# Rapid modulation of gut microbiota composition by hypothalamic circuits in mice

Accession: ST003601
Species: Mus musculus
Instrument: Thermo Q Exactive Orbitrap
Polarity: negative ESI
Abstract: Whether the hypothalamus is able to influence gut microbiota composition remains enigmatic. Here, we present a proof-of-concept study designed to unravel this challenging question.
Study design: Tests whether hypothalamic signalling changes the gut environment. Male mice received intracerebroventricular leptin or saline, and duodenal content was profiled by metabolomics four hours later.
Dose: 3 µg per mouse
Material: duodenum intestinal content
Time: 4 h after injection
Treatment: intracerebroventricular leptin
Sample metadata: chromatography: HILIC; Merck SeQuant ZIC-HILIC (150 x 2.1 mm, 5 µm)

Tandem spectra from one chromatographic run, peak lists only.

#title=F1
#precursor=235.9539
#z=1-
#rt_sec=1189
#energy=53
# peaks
52.2377 [4%]
54.8023 [4%]
61.9883 [100%]
63.1038 [4%]
75.8195 [4%]
83.0868 [4%]
117.6434 [5%]
END

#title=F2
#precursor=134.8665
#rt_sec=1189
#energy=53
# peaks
65.0145 [21%]
66.0102 [11%]
89.0250 [25%]
91.9925 [9%]
92.0262 [48%]
134.8669 [100%]
END

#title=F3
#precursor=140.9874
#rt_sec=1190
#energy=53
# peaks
51.0954 [99%]
111.6843 [100%]
END

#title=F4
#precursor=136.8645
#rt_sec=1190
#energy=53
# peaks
91.9900 [39%]
93.0354 [69%]
93.9050 [34%]
116.0974 [33%]
136.8641 [100%]
END

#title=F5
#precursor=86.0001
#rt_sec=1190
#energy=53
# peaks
52.8899 [21%]
86.0001 [100%]
END

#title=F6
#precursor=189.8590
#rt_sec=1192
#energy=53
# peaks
61.9884 [100%]
71.0061 [1%]
91.9911 [2%]
143.8666 [66%]
161.8772 [43%]
173.8200 [2%]
189.8589 [7%]
END

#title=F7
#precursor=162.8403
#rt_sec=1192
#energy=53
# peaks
61.9884 [22%]
64.2156 [4%]
84.2822 [4%]
91.9933 [8%]
100.7130 [4%]
130.6115 [4%]
162.8405 [100%]
END

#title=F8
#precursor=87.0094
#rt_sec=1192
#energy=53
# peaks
53.4006 [55%]
68.8704 [57%]
81.3473 [56%]
87.0097 [100%]
END

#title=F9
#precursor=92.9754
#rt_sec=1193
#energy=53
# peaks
56.9198 [79%]
65.9986 [100%]
END

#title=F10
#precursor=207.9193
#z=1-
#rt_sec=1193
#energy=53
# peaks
61.9886 [100%]
78.8896 [13%]
109.9447 [14%]
139.1543 [13%]
194.9649 [13%]
END

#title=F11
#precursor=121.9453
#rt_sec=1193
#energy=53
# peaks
61.9883 [100%]
66.0352 [17%]
91.9920 [16%]
94.0308 [31%]
END

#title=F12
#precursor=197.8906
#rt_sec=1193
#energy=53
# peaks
61.9883 [100%]
68.9958 [11%]
73.9539 [5%]
91.9892 [10%]
91.9940 [6%]
106.0425 [6%]
END

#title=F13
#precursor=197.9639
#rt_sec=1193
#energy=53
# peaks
52.9526 [4%]
61.9884 [100%]
68.9959 [10%]
78.9597 [6%]
91.9906 [5%]
104.0258 [5%]
129.9395 [7%]
134.8580 [5%]
177.1019 [5%]
END

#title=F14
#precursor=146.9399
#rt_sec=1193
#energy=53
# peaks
61.9883 [100%]
END

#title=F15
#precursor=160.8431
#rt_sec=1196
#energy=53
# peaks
60.9737 [3%]
65.0238 [3%]
75.0088 [3%]
91.9917 [9%]
160.8434 [100%]
END

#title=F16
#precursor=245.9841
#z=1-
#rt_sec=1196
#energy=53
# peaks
61.9883 [100%]
68.9960 [3%]
91.9885 [2%]
91.9933 [2%]
END

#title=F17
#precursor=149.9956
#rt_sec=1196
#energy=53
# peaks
57.9128 [71%]
80.9978 [89%]
90.9354 [93%]
120.1591 [100%]
END

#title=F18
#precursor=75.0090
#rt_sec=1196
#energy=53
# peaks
50.7361 [6%]
55.8008 [6%]
58.0519 [7%]
75.0090 [100%]
END

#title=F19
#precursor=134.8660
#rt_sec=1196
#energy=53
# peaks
52.9076 [10%]
65.0146 [32%]
89.0252 [22%]
91.9916 [19%]
92.0261 [63%]
134.8669 [100%]
END

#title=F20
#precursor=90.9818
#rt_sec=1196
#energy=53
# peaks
53.1131 [89%]
54.8776 [96%]
63.6410 [92%]
67.6825 [100%]
END

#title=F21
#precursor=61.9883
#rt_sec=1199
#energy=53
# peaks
61.9883 [100%]
END

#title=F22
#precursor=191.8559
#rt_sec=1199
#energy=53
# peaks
61.9883 [100%]
145.8637 [44%]
163.8736 [32%]
169.1713 [6%]
169.8853 [6%]
191.8568 [8%]
END

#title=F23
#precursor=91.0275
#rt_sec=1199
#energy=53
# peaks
58.4691 [73%]
60.0021 [73%]
60.2384 [74%]
60.3129 [84%]
67.1662 [100%]
END

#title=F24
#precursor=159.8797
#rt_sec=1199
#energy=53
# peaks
61.9882 [100%]
91.9894 [12%]
107.9488 [10%]
138.0280 [12%]
140.0712 [9%]
141.8693 [37%]
152.1515 [12%]
159.8798 [33%]
END

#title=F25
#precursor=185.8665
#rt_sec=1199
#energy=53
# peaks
53.4262 [13%]
61.9883 [100%]
88.6328 [19%]
136.5481 [15%]
139.8741 [64%]
145.2753 [15%]
157.8846 [34%]
END

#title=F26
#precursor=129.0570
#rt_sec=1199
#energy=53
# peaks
53.3083 [8%]
79.3931 [10%]
82.4591 [10%]
84.9436 [100%]
END

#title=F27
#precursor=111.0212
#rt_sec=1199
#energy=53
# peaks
51.9254 [58%]
71.4300 [73%]
78.9596 [100%]
80.2760 [74%]
91.6923 [82%]
101.6779 [70%]
END

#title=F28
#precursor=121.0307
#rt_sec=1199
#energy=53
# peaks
55.4431 [19%]
63.3630 [24%]
66.5242 [22%]
91.9937 [29%]
93.0356 [22%]
98.1614 [29%]
121.0308 [100%]
END

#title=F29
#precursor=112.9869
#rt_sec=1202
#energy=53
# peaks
68.9958 [100%]
112.9872 [4%]
END

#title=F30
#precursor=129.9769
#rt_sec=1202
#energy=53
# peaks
52.0164 [2%]
61.9883 [100%]
74.0422 [2%]
91.9942 [3%]
END

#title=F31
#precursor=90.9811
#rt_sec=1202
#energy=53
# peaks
71.2669 [100%]
END

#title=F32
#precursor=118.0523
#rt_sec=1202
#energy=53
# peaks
69.0461 [30%]
69.3561 [32%]
70.8037 [34%]
74.0250 [100%]
102.4893 [34%]
109.2012 [33%]
END

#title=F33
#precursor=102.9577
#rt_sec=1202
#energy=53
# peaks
63.0176 [100%]
69.1727 [83%]
80.0524 [79%]
END

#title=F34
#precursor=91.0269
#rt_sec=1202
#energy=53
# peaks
67.4898 [82%]
91.0291 [100%]
END

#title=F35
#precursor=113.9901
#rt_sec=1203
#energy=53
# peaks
69.5978 [68%]
69.9991 [100%]
71.1521 [76%]
98.1861 [94%]
98.8802 [87%]
100.7598 [83%]
101.4902 [86%]
END

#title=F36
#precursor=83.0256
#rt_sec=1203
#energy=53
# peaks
62.5561 [12%]
73.5950 [15%]
76.9310 [15%]
83.0256 [100%]
END

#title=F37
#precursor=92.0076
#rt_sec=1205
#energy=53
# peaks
62.4071 [75%]
71.7474 [83%]
83.6747 [100%]
END

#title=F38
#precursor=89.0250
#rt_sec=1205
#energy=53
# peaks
71.0141 [3%]
79.1236 [2%]
82.8724 [2%]
89.0251 [100%]
END

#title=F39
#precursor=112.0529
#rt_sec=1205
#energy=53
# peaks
51.0799 [6%]
64.9841 [6%]
68.9961 [10%]
91.9949 [6%]
112.0529 [100%]
END

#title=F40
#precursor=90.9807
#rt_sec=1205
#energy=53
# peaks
50.3459 [91%]
56.8820 [92%]
58.6066 [98%]
61.3904 [83%]
73.3884 [90%]
74.1478 [83%]
75.1249 [85%]
81.5053 [100%]
85.8565 [88%]
END

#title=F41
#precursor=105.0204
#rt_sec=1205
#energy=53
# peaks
59.0137 [100%]
82.4876 [9%]
END

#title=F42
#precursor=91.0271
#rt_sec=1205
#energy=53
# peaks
51.1410 [74%]
78.3464 [100%]
82.7554 [90%]
END

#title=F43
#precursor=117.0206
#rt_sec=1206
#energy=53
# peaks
73.0299 [100%]
91.9902 [25%]
93.0399 [22%]
99.9266 [35%]
117.0214 [22%]
END

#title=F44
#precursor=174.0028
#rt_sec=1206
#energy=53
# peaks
61.9884 [100%]
64.5756 [6%]
81.3438 [6%]
87.5971 [6%]
88.6755 [6%]
91.9915 [12%]
108.2705 [7%]
119.2298 [8%]
122.2624 [7%]
129.0612 [7%]
END

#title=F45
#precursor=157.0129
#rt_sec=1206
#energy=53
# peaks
51.3841 [25%]
53.3226 [26%]
58.6569 [27%]
62.5679 [23%]
69.9849 [24%]
89.0253 [100%]
91.9896 [40%]
END

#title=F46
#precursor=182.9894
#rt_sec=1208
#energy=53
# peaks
68.9959 [100%]
112.9872 [25%]
END

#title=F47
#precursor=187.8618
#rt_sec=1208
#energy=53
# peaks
61.9883 [100%]
141.8694 [68%]
159.8800 [45%]
187.8624 [7%]
END

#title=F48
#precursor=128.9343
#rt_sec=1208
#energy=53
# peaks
50.7430 [10%]
50.8152 [10%]
60.4808 [9%]
64.6974 [9%]
84.9438 [100%]
87.5560 [10%]
90.0880 [11%]
90.7683 [12%]
110.9149 [14%]
END

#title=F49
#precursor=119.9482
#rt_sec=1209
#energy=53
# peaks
61.9883 [100%]
71.9939 [4%]
81.0217 [4%]
91.9905 [5%]
111.9679 [5%]
118.0907 [4%]
END

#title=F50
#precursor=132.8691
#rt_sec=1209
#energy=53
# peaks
59.8957 [10%]
68.9957 [54%]
71.0141 [17%]
91.9906 [15%]
132.8693 [100%]
END

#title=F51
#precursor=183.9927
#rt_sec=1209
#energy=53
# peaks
57.9758 [14%]
68.9958 [100%]
69.9992 [48%]
91.9900 [11%]
94.1299 [8%]
112.9872 [8%]
113.9911 [18%]
END

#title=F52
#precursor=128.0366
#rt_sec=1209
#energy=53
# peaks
50.7501 [19%]
53.4073 [18%]
60.8398 [20%]
63.5412 [20%]
95.2040 [28%]
97.0452 [25%]
101.3422 [29%]
117.9095 [27%]
128.0368 [100%]
END

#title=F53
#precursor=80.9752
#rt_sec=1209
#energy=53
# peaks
57.1232 [100%]
57.2344 [74%]
70.7593 [72%]
END

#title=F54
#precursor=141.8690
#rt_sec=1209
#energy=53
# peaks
52.0147 [69%]
52.9959 [63%]
82.9046 [79%]
91.9900 [100%]
END

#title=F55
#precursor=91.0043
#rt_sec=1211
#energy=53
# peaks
63.3169 [90%]
83.1383 [100%]
85.4796 [90%]
END

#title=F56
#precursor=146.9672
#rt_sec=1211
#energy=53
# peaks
61.9883 [100%]
END

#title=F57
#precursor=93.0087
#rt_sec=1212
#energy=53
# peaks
54.0412 [56%]
61.3120 [58%]
93.0107 [100%]
END

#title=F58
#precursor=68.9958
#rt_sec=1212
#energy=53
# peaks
56.2869 [100%]
END

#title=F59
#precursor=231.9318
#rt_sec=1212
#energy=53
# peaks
58.6011 [16%]
61.9883 [100%]
65.0297 [16%]
65.5151 [15%]
74.4707 [15%]
77.5909 [18%]
91.9913 [28%]
END

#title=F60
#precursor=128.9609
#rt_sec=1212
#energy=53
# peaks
52.5266 [7%]
54.8490 [8%]
57.8795 [7%]
61.6445 [7%]
68.1510 [7%]
68.7284 [7%]
84.9438 [100%]
86.7059 [9%]
87.3762 [9%]
END
